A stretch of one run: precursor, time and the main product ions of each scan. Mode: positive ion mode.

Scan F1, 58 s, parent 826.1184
```
146.0673 1.0
188.0697 25.4
189.0742 3.5
203.0511 3.0
205.0973 16.7
206.0977 1.7
540.0123 1.8
621.9387 1.1
622.0273 100.0
623.0326 13.6
624.0351 1.7
644.0071 1.9
```

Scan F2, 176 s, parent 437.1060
```
92.0501 3.0
108.0431 13.5
124.0865 26.2
156.0099 28.4
157.0138 3.5
180.0455 7.0
186.0331 21.3
198.0572 4.5
204.0421 37.9
205.0472 4.5
213.1111 9.9
213.9877 3.1
279.0900 73.0
280.0935 11.1
298.0653 15.3
307.0716 4.3
317.0385 24.7
318.0405 4.8
335.0487 52.6
336.0517 10.3
337.0439 3.4
353.0595 34.7
354.0625 6.9
355.0539 3.5
371.0699 100.0
372.0695 14.5
373.0702 7.4
392.1548 4.7
```

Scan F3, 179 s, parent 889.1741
```
279.0898 21.7
301.0726 21.0
323.0529 3.9
344.0532 3.1
390.1143 3.8
391.1210 16.0
408.1287 3.9
409.1269 12.5
410.1350 4.4
454.0674 3.2
455.0739 2.8
465.0833 4.3
472.0807 5.3
473.0923 3.9
474.0944 11.7
491.1046 7.0
546.1246 4.5
547.1296 3.5
609.0965 7.2
611.0933 100.0
612.0957 29.3
613.0950 22.2
614.0991 8.8
615.0964 5.3
629.1010 7.0
630.1056 3.9
631.0945 2.7
```

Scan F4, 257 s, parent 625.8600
```
289.9451 1.2
331.9525 1.7
352.9552 1.0
393.9698 2.7
413.9775 1.4
415.9711 1.5
416.9756 1.4
455.9901 1.3
456.9922 1.3
475.9929 2.0
477.9877 3.5
478.9900 3.5
540.0056 8.6
541.0090 9.4
542.0052 1.5
558.0153 2.0
559.0219 2.6
622.0302 36.2
623.0312 100.0
624.0327 18.5
```

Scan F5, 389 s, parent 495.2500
```
120.9652 9.3
121.1005 2.3
135.1156 2.7
136.9318 2.7
145.9887 2.5
172.9494 2.0
184.0733 24.2
185.0743 3.3
192.9582 3.3
195.0018 16.7
228.9780 3.2
317.1782 6.3
318.1779 2.5
335.1900 9.1
335.2580 38.7
336.2606 7.0
357.2385 3.4
375.2511 13.1
397.1422 3.2
437.2078 14.9
438.2086 4.1
453.1715 21.7
454.1726 5.4
455.2171 100.0
456.2187 19.4
471.1835 59.1
472.1906 17.4
473.1894 2.5
```

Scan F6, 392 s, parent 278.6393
```
86.0967 17.0
95.0841 5.0
104.1082 43.5
112.9907 24.6
118.9193 18.0
124.0858 6.3
124.9995 39.2
130.0271 5.1
130.9995 22.4
135.9255 5.2
136.9322 28.1
139.0327 9.3
149.0132 15.8
154.9418 21.7
162.9466 30.0
163.0127 7.2
166.0623 10.3
172.9538 13.1
180.9572 26.6
184.0728 100.0
185.0745 5.4
190.9634 4.9
192.9571 12.8
198.9663 24.7
210.9660 14.0
216.9792 20.5
228.9794 14.1
240.1011 7.2
```

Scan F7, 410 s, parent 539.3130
```
86.0961 2.5
95.0843 1.3
104.1067 32.8
105.1093 1.4
146.9810 16.3
184.0742 6.1
216.9769 1.6
240.0984 3.0
319.1980 1.8
334.9574 1.4
337.2037 4.0
337.2724 17.7
338.2101 1.4
338.2787 1.5
359.2546 1.4
439.2210 2.9
443.2592 1.5
455.1858 1.8
473.1955 7.7
474.2063 1.5
483.2477 100.0
484.2531 18.0
502.2655 2.0
502.3296 10.2
503.3395 3.4
509.7798 2.2
510.7750 2.0
539.3060 3.8
```

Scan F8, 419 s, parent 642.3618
```
122.0606 11.5
140.0695 8.4
152.0699 13.8
170.0841 5.3
184.0750 4.6
188.0904 32.3
189.0916 5.6
206.1036 10.0
220.0371 4.1
294.0726 9.9
313.2704 4.0
339.2902 100.0
340.2911 23.4
341.3013 4.8
350.2299 3.9
449.1993 4.0
505.3586 7.8
540.3051 13.3
558.3184 37.0
559.3228 13.8
560.3339 4.2
570.3141 4.1
606.3374 7.0
607.3471 4.1
```

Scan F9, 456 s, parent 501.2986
```
120.9643 5.1
145.9974 2.7
154.9440 2.5
164.0070 1.9
176.9931 2.5
184.0714 3.1
195.0034 9.9
228.9783 1.9
270.9234 1.8
290.9348 2.1
308.9434 5.3
326.9564 1.6
341.3052 43.0
342.3073 5.6
364.9720 2.9
381.2987 4.1
443.2526 13.6
444.2493 3.2
459.2166 3.0
461.2630 100.0
462.2695 14.1
477.2293 16.7
478.2286 5.6
495.2413 4.2
496.2404 1.7
```

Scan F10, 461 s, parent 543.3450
```
86.0966 4.9
104.1071 33.0
146.9803 13.6
164.9926 1.2
184.0735 2.3
212.0508 2.0
240.0964 1.5
341.3052 17.0
342.3095 3.0
343.6567 1.7
355.3189 1.1
443.2558 2.3
477.2276 1.5
487.2791 100.0
488.2831 12.6
489.2776 1.4
506.2887 1.8
506.3585 5.6
507.3636 2.3
513.8089 3.6
514.3121 1.3
543.3479 5.9
```

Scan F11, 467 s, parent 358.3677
```
88.0762 3.0
102.0928 3.5
184.0753 11.6
206.1881 4.6
234.2209 5.2
340.3595 13.7
341.3528 3.3
358.3688 100.0
```

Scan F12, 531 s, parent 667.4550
```
184.0745 16.3
317.2100 11.0
318.2057 2.9
373.2347 10.2
374.2326 4.1
484.4038 4.1
664.4949 3.0
665.4825 2.8
667.4543 100.0
```

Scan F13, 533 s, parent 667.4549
```
184.0715 1.5
317.2101 5.7
318.2143 1.2
333.2427 0.8
373.2331 4.2
374.2366 1.4
557.3818 0.9
664.4887 2.9
665.4186 0.9
665.4872 1.2
667.4547 100.0
```

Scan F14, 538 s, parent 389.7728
```
86.0978 5.2
124.9988 17.1
133.1033 6.4
184.0719 100.0
185.0768 13.6
296.3319 7.6
```

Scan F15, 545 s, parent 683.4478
```
184.0699 4.9
247.1299 2.7
349.1947 17.5
405.2224 5.4
529.3488 3.2
555.3601 3.3
597.3777 3.4
635.3843 3.5
637.4114 6.9
638.4066 4.3
680.4764 3.6
681.4368 7.9
683.4514 100.0
```

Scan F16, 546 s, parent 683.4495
```
184.0765 0.8
335.2612 1.3
349.1985 10.2
350.2036 3.2
405.2257 5.4
406.2276 1.0
529.3450 1.1
531.3619 0.9
555.3650 3.4
556.3755 1.0
569.3833 0.9
585.3801 1.0
597.3757 3.2
598.3862 1.2
599.4021 1.2
637.4399 0.8
639.4302 0.8
667.4570 1.7
668.4685 1.0
680.4754 2.9
681.3948 1.1
681.4392 3.1
683.4493 100.0
```

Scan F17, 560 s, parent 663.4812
```
184.0738 15.4
289.1780 2.1
291.1925 1.9
329.1680 3.6
335.2568 1.7
349.1963 2.8
351.2187 7.0
385.1971 2.6
405.2232 1.8
407.2410 3.5
660.4514 6.0
661.4651 51.5
663.4813 100.0
```

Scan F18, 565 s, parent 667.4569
```
331.1909 2.7
333.2036 12.2
334.2006 2.0
387.2116 2.3
389.2305 7.6
559.3606 2.3
664.4293 8.0
664.5337 14.3
665.4360 6.5
665.4942 10.6
667.4565 100.0
```

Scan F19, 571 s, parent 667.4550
```
95.0853 0.5
184.0717 0.6
185.0771 0.6
206.1906 2.0
317.2091 0.7
331.1869 2.8
333.2036 7.8
334.2035 1.6
335.2621 1.5
389.2311 3.6
390.2338 0.8
391.2426 0.6
488.4442 1.1
529.3403 0.6
530.3508 0.5
543.3649 1.5
559.3635 0.5
595.3882 0.5
664.4334 6.2
664.4812 4.0
664.5192 2.6
664.9375 2.7
665.4342 3.6
665.4894 2.9
665.9408 0.7
667.4559 100.0
```

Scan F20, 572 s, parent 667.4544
```
184.0711 1.0
186.0765 0.8
206.1907 7.0
227.1287 0.8
331.1865 0.8
333.2040 12.3
334.2061 2.4
335.2552 2.1
389.2289 4.6
390.2355 1.6
397.2170 1.0
488.4484 1.8
489.4485 0.9
526.4188 1.1
527.4282 0.8
529.3551 0.6
543.3706 0.6
569.3834 0.7
595.3948 0.6
664.4380 3.0
664.4807 1.9
664.5430 1.6
664.9419 0.6
665.4400 2.7
665.4951 1.6
665.9489 0.6
667.4536 100.0
```

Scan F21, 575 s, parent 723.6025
```
184.0742 2.7
599.5046 0.6
720.4695 1.2
721.4869 0.5
723.6015 100.0
```

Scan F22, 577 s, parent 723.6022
```
148.9964 7.6
184.0723 40.7
185.0742 6.0
263.2368 2.7
339.2876 2.4
575.5064 3.3
597.4907 5.6
598.4945 3.8
599.4977 5.6
600.5011 2.5
720.4843 3.4
721.4810 4.8
723.6007 100.0
```

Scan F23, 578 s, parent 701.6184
```
95.0860 4.6
184.0739 100.0
313.2843 5.2
355.2961 6.0
384.3259 70.7
385.3270 19.1
401.3522 33.6
402.3609 12.8
533.3773 15.2
563.5419 10.7
575.5057 29.9
576.5027 18.6
577.5137 4.9
599.3878 6.2
601.5130 4.6
641.4703 4.6
665.5979 17.3
666.6053 9.0
```

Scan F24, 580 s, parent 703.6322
```
97.1023 1.5
184.0738 26.0
263.2393 1.9
313.2727 2.0
355.2988 2.3
384.3267 15.9
385.3286 4.8
401.3545 7.8
402.3614 2.5
533.3792 2.4
563.5435 3.6
564.5443 1.5
575.5075 16.2
576.5093 6.4
577.5117 2.4
603.5436 2.6
645.4585 1.5
657.4372 1.8
665.5909 3.3
666.6103 2.6
701.4504 2.7
703.6312 100.0
```

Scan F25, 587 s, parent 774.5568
```
124.9978 1.3
184.0730 100.0
185.0762 5.8
186.0778 1.2
283.9999 1.1
315.2315 1.2
341.3040 2.3
599.5034 11.4
600.5062 5.0
615.4985 2.5
756.5529 10.7
757.5576 6.0
758.5606 1.4
```

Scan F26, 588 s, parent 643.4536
```
184.0743 2.6
192.1739 16.0
193.1796 2.4
206.1900 12.7
207.1933 3.3
283.2579 1.9
331.1883 4.6
332.1894 2.5
335.2557 2.2
339.2877 2.5
387.2129 4.4
486.4679 19.2
487.4734 3.9
504.4772 3.2
625.4396 2.0
641.4445 2.0
643.4549 100.0
```

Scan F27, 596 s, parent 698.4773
```
97.0989 4.4
107.0883 7.8
109.0997 5.3
121.1001 6.5
123.1189 4.4
135.1183 6.1
146.9814 7.0
184.0726 38.8
205.1970 9.7
261.2212 5.2
313.2741 4.9
335.2574 24.0
336.2625 7.2
512.4428 14.4
513.4444 8.8
528.4356 8.8
556.4714 8.6
557.4568 100.0
558.4600 29.7
559.4681 14.4
575.5013 23.0
576.5039 5.2
597.4852 5.3
599.5027 4.4
636.4341 15.6
637.4357 6.8
695.5232 17.2
696.5177 9.9
```

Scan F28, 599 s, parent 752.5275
```
67.0565 1.1
86.1002 1.2
95.0872 1.2
97.1010 1.3
120.9671 1.6
124.9992 2.9
145.9981 1.4
149.0001 1.4
164.0083 7.5
184.0731 100.0
185.0778 7.3
186.0772 1.6
219.1749 4.6
275.1977 3.0
283.9978 1.8
579.5347 1.8
589.5528 4.3
590.5552 1.9
609.4927 2.5
613.5486 1.2
615.4985 19.1
615.5690 5.3
616.5030 3.9
625.5070 1.2
629.5480 1.7
635.4731 1.4
709.5138 7.7
710.5228 2.9
```

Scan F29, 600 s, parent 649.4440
```
95.0847 0.9
133.1010 0.7
145.1004 0.7
184.0735 6.2
289.1769 1.7
290.1881 1.1
291.1922 0.7
315.1932 13.6
316.1972 2.3
333.2042 1.1
334.2025 1.8
335.2138 0.7
335.2585 2.6
357.2347 0.7
371.2182 5.6
372.2301 1.0
389.2317 0.8
390.2374 0.8
629.4826 1.4
645.4753 1.5
646.4730 24.9
647.4969 15.6
649.4450 100.0
```

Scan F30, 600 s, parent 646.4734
```
109.0981 2.4
131.0860 2.9
184.0727 10.4
206.1923 3.7
219.1749 5.8
275.2017 3.4
289.1815 18.3
313.2791 3.2
315.1938 32.8
316.1914 4.0
333.2041 24.8
334.2052 3.5
335.2625 9.4
339.2848 4.2
349.2336 2.5
371.2188 13.5
372.2216 2.7
389.2318 9.6
390.2275 2.5
535.3951 5.3
537.3787 9.7
559.4008 3.2
609.4445 4.2
627.4587 4.1
629.4799 2.4
643.4476 5.1
644.4550 3.3
646.4745 100.0
```

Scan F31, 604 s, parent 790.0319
```
86.0966 1.7
124.9988 2.2
146.9809 10.9
184.0729 100.0
185.0771 6.1
463.2215 1.3
595.4769 4.6
596.4773 1.5
617.4547 10.9
618.4579 4.6
735.4561 1.1
741.4452 10.0
742.4501 5.1
743.4551 1.6
778.5358 11.6
779.5424 5.1
780.5477 1.8
```

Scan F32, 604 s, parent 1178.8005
```
86.0965 1.3
125.0013 1.1
146.9807 8.3
184.0731 100.0
185.0761 5.3
595.4725 3.2
617.4532 11.6
618.4598 5.9
619.4618 1.3
741.4479 17.8
742.4511 7.4
743.4535 1.5
778.5388 42.6
779.5424 19.2
780.5449 5.1
781.5492 1.4
792.5532 1.2
800.5208 63.0
801.5245 29.3
802.5258 7.7
803.5262 1.2
```

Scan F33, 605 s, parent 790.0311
```
86.0967 2.1
124.9999 3.1
135.1163 1.0
146.9815 12.6
184.0727 100.0
185.0755 5.8
595.4740 4.7
596.4781 1.5
617.4551 11.0
618.4561 4.8
619.4638 1.3
741.4482 8.9
742.4500 4.6
743.4556 1.4
778.5384 13.1
779.5409 4.8
780.5433 1.2
786.5396 1.5
787.0450 1.3
```

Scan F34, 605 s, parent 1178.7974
```
86.0967 1.7
146.9817 8.2
184.0732 100.0
185.0762 6.2
595.4722 3.9
596.4726 1.6
617.4548 14.2
618.4573 5.1
619.4567 1.2
741.4481 17.3
742.4500 7.1
743.4587 2.1
778.5388 43.1
779.5431 20.5
780.5416 5.2
781.5468 1.2
792.5583 1.4
800.5208 61.8
801.5246 29.3
802.5262 7.1
803.5282 1.2
```

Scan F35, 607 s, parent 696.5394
```
86.0973 4.8
146.9820 29.2
184.0718 34.1
206.1893 31.3
474.4744 5.0
492.4773 10.4
512.4468 5.7
514.4589 100.0
515.4681 25.0
516.4744 19.1
517.4825 9.2
636.4347 5.0
638.4514 86.1
639.4584 37.4
639.5181 5.7
```

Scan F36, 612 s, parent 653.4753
```
184.0714 3.5
317.2074 8.4
318.2166 2.8
337.2749 2.6
373.2365 5.5
374.2364 1.8
651.4603 50.3
653.4758 100.0
```

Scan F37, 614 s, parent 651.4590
```
149.1337 5.0
184.0748 8.1
194.1897 9.3
208.2074 7.1
209.2088 10.0
273.1808 4.5
317.2079 20.7
335.2572 4.7
336.3276 4.3
488.4797 5.8
489.4856 26.0
506.4886 4.4
507.4971 26.4
508.4975 4.8
631.5004 5.8
648.4932 13.5
648.5435 23.6
649.4729 4.7
649.5230 5.0
649.5591 6.6
651.4602 100.0
```

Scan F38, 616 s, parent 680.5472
```
86.0974 1.1
124.9994 2.3
184.0732 100.0
185.0765 33.0
186.0776 16.2
206.1903 54.7
207.1926 8.4
224.1985 1.5
234.2202 1.9
312.3242 1.0
500.4850 6.9
501.4853 2.3
502.4937 1.5
518.4951 1.1
677.5504 2.3
```

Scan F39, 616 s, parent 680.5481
```
86.0972 1.4
124.9992 3.6
184.0732 100.0
185.0763 32.0
186.0775 15.8
206.1905 33.5
207.1932 5.1
500.4841 3.5
677.5518 1.6
```

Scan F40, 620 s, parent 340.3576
```
82.0639 2.9
86.0966 9.5
96.0799 2.1
98.9839 2.5
124.9987 16.1
184.0729 100.0
185.0754 3.2
208.2062 66.8
209.2083 9.4
284.2949 3.3
340.3570 18.6
```

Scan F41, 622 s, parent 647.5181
```
138.0299 12.9
198.0497 10.4
208.2054 10.4
211.0567 27.7
223.1302 12.1
230.0385 9.6
257.1915 12.4
289.1774 18.3
295.1555 11.4
313.2741 21.6
333.2008 12.7
407.2759 61.6
408.2834 15.6
421.2916 23.6
463.3442 20.5
477.3592 13.1
488.4817 30.6
506.4919 36.2
507.3643 17.3
507.4968 18.0
518.3932 38.8
559.3945 48.5
560.3991 20.9
599.4277 31.4
627.4606 37.9
628.4680 15.7
644.4583 43.1
645.4695 100.0
```

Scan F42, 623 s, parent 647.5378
```
208.2049 1.2
211.0603 0.8
247.1305 0.9
289.1801 2.1
313.2748 1.5
333.2017 1.8
335.2584 0.9
407.2772 3.5
463.3357 1.4
488.4817 2.1
506.4932 3.2
517.3904 1.0
518.3926 1.9
559.3981 19.7
560.4009 7.0
561.4122 1.0
571.4364 0.9
572.4352 0.9
587.4270 0.9
599.4292 24.5
600.4313 7.4
601.4375 1.9
627.4594 4.8
628.4653 1.7
629.4702 1.0
644.4520 1.2
645.4688 8.7
647.5374 100.0
```

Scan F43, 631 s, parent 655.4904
```
206.1906 13.7
207.1925 1.0
317.2072 6.1
318.2122 1.2
336.3263 0.9
339.2895 2.3
340.2933 0.6
358.3101 1.2
373.2356 2.9
374.2325 0.5
384.3237 0.6
500.4825 6.4
501.4862 0.7
518.4921 1.4
653.4755 9.0
655.4911 100.0
```

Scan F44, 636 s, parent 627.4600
```
257.2528 0.6
313.2721 2.5
315.1938 13.2
316.1958 3.2
371.2180 5.1
372.2249 0.6
479.9902 0.5
542.0086 0.8
560.0201 0.7
624.0341 4.5
625.0392 1.0
627.4597 100.0
```

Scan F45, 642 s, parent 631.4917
```
313.2748 3.4
319.2268 1.4
339.2900 1.3
628.4630 2.4
629.4651 3.0
629.5503 2.6
631.4923 100.0
```

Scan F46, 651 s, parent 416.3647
```
123.0807 2.1
135.0813 2.6
150.0660 18.4
151.0751 100.0
152.0805 12.2
163.1122 2.2
164.0813 2.3
177.0921 7.3
191.1056 20.7
192.1126 4.3
205.1200 3.2
416.3650 23.7
```

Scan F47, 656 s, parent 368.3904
```
88.0755 2.2
368.3894 100.0
```

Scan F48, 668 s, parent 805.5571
```
146.9804 8.0
184.0735 65.1
185.0748 14.0
186.0814 4.9
211.0959 6.3
234.0580 4.7
527.3330 7.8
637.4814 100.0
638.4835 44.6
639.4877 5.9
783.5814 4.4
784.5800 4.8
802.5788 5.0
803.5595 4.5
803.6014 8.7
805.5601 43.2
```

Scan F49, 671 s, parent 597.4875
```
81.0713 10.4
93.0682 7.7
95.0853 8.8
109.1004 7.6
119.0825 5.3
121.1011 14.2
123.1153 11.5
133.1017 6.0
135.1165 9.3
145.1026 4.0
151.1478 4.7
159.1177 4.1
161.1357 4.8
245.2258 5.1
261.2240 5.1
262.2254 4.4
263.2353 6.7
283.2622 6.8
310.3093 4.3
312.3233 6.9
340.3593 9.5
597.4881 100.0
```

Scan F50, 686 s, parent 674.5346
```
184.0728 100.0
185.0760 5.5
208.2056 2.7
530.5360 3.3
548.5352 3.9
560.4962 3.1
561.5069 2.6
570.5219 51.9
571.5253 25.3
572.5254 5.8
588.5328 29.2
589.5389 11.1
630.5393 6.4
631.5603 2.5
671.5862 2.4
674.5330 48.0
```

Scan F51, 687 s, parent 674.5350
```
125.0026 3.3
184.0730 100.0
185.0743 5.8
208.2049 4.6
570.5228 46.9
571.5256 19.0
572.5235 3.9
588.5391 7.2
589.5411 2.4
674.5349 18.7
```

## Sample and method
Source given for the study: food metagenome
MS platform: maXis
Extract: ethanol-water (19:1)
Method: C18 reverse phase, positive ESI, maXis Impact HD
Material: silkworm
Project: GFOP - Food - Italy - Italy plate2
MassIVE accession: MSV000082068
